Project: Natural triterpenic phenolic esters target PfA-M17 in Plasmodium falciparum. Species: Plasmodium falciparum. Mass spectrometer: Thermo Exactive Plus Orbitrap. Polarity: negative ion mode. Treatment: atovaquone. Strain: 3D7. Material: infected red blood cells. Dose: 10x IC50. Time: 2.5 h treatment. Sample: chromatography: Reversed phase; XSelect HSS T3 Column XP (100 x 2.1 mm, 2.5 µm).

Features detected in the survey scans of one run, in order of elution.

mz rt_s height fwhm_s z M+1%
175.096 842 1.4e6 2 - -
175.096 843 3.3e6 3 - -
200.952 843 8.4e5 37 - -
218.139 843 3.5e6 4 1 13
174.953 843 2.2e6 11 - -
548.865 844 7.6e5 11 - -
274.056 844 6.2e5 5 1 14
372.901 845 1.1e6 11 - -
479.046 845 9.2e5 5 1 18
303.082 846 4.5e6 6 1 12
302.233 846 4.4e6 9 1 17
401.049 846 1.2e6 6 1 14
196.975 846 6.1e5 6 - -
111.081 846 5.3e6 3 1 9
276.987 846 2.6e6 2 - -
282.206 846 9.7e5 9 1 20
246.170 846 7.0e5 47 1 16
443.384 846 5.1e5 10 - -
161.081 847 2.6e6 8 1 7
155.074 847 5.2e5 6 1 17
391.309 847 1.4e6 10 1 23
415.353 848 5.0e6 11 1 24
273.108 849 6.2e5 5 1 14
427.177 849 5.1e5 6 2 37
422.086 849 5.3e6 6 1 14
598.050 849 9.1e5 6 1 19
452.951 850 3.3e6 6 1 7
777.947 850 1.2e6 6 1 15
704.016 850 6.3e5 4 1 13
628.914 850 5.7e5 6 - -
853.048 850 5.1e5 5 1 21
218.139 851 3.6e6 8 - -
158.118 851 1.6e6 35 - -
248.022 852 1.8e6 5 1 9
143.034 853 2.4e6 2 - -
378.096 853 1.5e6 6 1 15
401.014 853 7.7e5 5 1 12
268.191 853 6.3e5 12 1 17
111.081 854 3.7e6 7 - -
218.139 854 3.2e6 12 - -
355.259 854 2.6e6 10 1 20
260.149 854 1.2e6 26 1 15
200.128 855 5.9e5 12 1 10
303.082 855 8.6e5 5 - -
377.134 855 5.6e5 5 1 25
306.047 856 1.3e6 2 - -
664.116 856 5.6e5 6 1 29
196.938 859 1.2e6 73 - -
481.007 859 7.6e5 6 1 11
305.080 861 9.3e5 6 1 12
272.222 862 8.2e5 8 1 18
243.009 862 6.5e5 27 - -
233.102 862 1.8e6 58 - -
345.238 862 1.7e6 21 1 20
410.026 862 1.0e6 5 1 8
182.988 863 3.9e6 13 - -
286.238 863 3.8e6 8 1 17
304.176 863 2.2e6 10 1 16
226.995 863 1.2e6 5 1 5
280.131 863 8.7e5 13 1 14
158.082 863 7.7e5 6 - -
215.176 864 8.9e5 13 1 16
341.038 865 2.2e6 6 1 10
362.616 865 5.1e5 6 2 31
224.056 866 5.7e5 5 1 11
218.139 866 1.8e6 29 - -
172.098 866 1.7e6 4 - -
212.980 866 7.2e5 5 - -
391.208 866 5.5e5 8 - -
457.602 868 6.9e5 5 2 35
284.222 868 1.5e6 7 1 19
173.081 869 4.8e6 13 - -
112.985 869 5.5e5 28 - -
464.096 869 5.1e5 5 1 18
172.098 869 3.7e6 5 1 9
329.280 869 1.1e6 24 1 20
169.048 869 6.8e5 51 - -
462.066 869 6.5e5 5 1 14
127.076 870 1.2e6 37 - -
129.055 870 2.1e6 6 1 6
212.129 870 5.9e5 18 - -
156.946 871 4.1e6 21 1 1
401.337 871 9.4e5 16 1 25
156.102 872 2.6e6 5 - -
217.071 872 2.3e6 2 - -
170.118 873 7.6e5 52 - -
302.051 874 1.2e6 6 1 12
496.025 874 1.1e6 5 1 13
217.071 875 4.5e6 5 1 11
481.007 875 9.5e5 5 1 12
224.056 876 8.5e5 6 1 15
718.303 876 5.4e5 6 1 42
369.589 877 8.3e5 6 2 32
256.227 877 6.3e5 8 1 16
187.060 877 6.8e5 6 1 10
331.259 877 6.3e5 9 1 18
292.176 878 9.3e5 13 - -
264.136 879 6.4e5 17 1 14
156.102 880 4.9e6 13 1 8
268.131 880 2.3e6 16 1 14
121.029 880 4.0e6 3 - -
344.243 881 6.2e5 26 - -
191.092 882 3.7e6 11 - -
280.131 882 9.0e5 12 1 14
191.019 883 2.8e6 6 - -
160.105 883 2.6e6 2 - -
143.071 883 2.2e6 7 1 9
208.134 883 1.7e6 7 1 14
244.154 883 1.2e6 38 - -
141.016 883 2.3e6 61 - -
159.099 883 8.9e5 2 - -
174.953 883 8.9e5 7 - -
174.960 883 6.5e5 17 - -
174.960 885 6.1e5 4 - -
139.076 885 8.4e5 7 1 9
392.264 886 1.5e6 8 1 20
404.264 886 9.7e5 6 1 22
343.098 886 7.2e5 6 - -
317.196 886 5.7e5 6 1 18
241.105 887 8.5e5 7 1 13
333.191 887 7.6e5 7 - -
327.197 887 6.3e5 5 1 18
203.109 887 1.1e6 8 - -
165.018 888 3.6e6 2 - -
173.081 889 2.7e6 3 - -
450.081 889 9.3e5 6 1 14
156.946 891 3.3e6 3 - -
191.092 891 3.3e6 7 - -
286.238 891 2.9e6 7 1 18
187.097 891 1.9e6 14 1 11
315.180 891 6.0e5 5 1 16
305.196 892 7.9e5 7 1 17
111.081 892 4.3e6 4 - -
156.074 892 2.5e6 6 1 4
343.259 892 8.2e5 18 - -
191.019 893 2.3e6 17 - -
291.180 894 5.4e5 5 - -
282.207 894 3.7e6 7 1 19
214.181 895 2.8e6 9 - -
374.254 895 8.7e5 12 1 20
345.275 896 3.1e6 9 1 19
144.066 896 3.0e6 2 - -
232.155 896 4.5e6 4 - -
304.552 896 2.5e6 6 2 21
610.111 897 4.4e6 6 1 22
247.118 897 7.0e5 6 1 12
388.269 897 6.9e5 21 1 23
143.071 898 2.1e6 9 1 9
359.124 899 9.6e5 6 1 19
238.071 899 5.8e5 5 1 13
232.155 899 5.0e6 3 - -
333.191 899 7.2e5 7 1 18
347.170 900 2.8e6 5 1 19
406.243 900 1.8e6 7 1 20
402.248 900 3.1e6 7 1 21
316.212 900 1.2e6 11 1 20
279.105 900 8.1e5 8 1 10
242.212 902 1.1e6 10 1 18
329.244 902 5.3e5 26 1 20
225.112 903 2.2e6 6 1 12
226.144 903 2.1e6 7 1 12
264.136 903 1.5e6 30 1 13
286.165 903 1.0e6 7 1 17
186.113 903 9.4e5 14 1 10
188.092 903 2.6e6 6 1 8
300.181 903 6.5e5 12 1 18
198.113 903 5.6e5 40 - -
657.939 904 2.4e6 6 1 10
402.010 905 2.0e6 6 1 10
503.958 905 5.9e5 6 1 9
217.071 906 3.6e6 3 1 10
354.983 906 7.7e5 5 1 9
240.484 906 5.2e5 6 - -
362.602 907 6.1e5 4 2 37
328.248 907 4.3e6 7 1 18
396.993 907 9.3e5 5 1 13
579.025 908 2.1e6 5 1 17
303.191 909 2.2e6 28 1 17
258.207 909 1.2e6 9 1 15
202.108 909 1.1e6 3 - -
189.076 909 8.5e5 8 - -
243.171 909 6.3e5 15 1 14
547.732 909 1.2e6 6 2 52
354.973 909 8.0e5 5 - -
171.066 910 1.6e6 7 1 8
747.934 910 6.0e5 3 - -
137.024 910 3.6e6 2 - -
159.066 910 3.2e6 5 1 7
170.082 911 1.1e6 2 - -
172.097 911 7.0e5 2 - -
706.873 912 1.6e6 6 1 10
796.868 912 1.6e6 4 1 11
241.319 912 1.5e6 6 - -
184.985 912 1.4e6 6 - -
246.941 912 5.7e5 6 - -
290.947 913 1.6e6 6 - -
552.892 913 1.0e6 6 1 10
278.966 913 6.1e5 9 - -
534.195 913 5.6e5 6 1 17
732.118 913 2.6e6 6 1 19
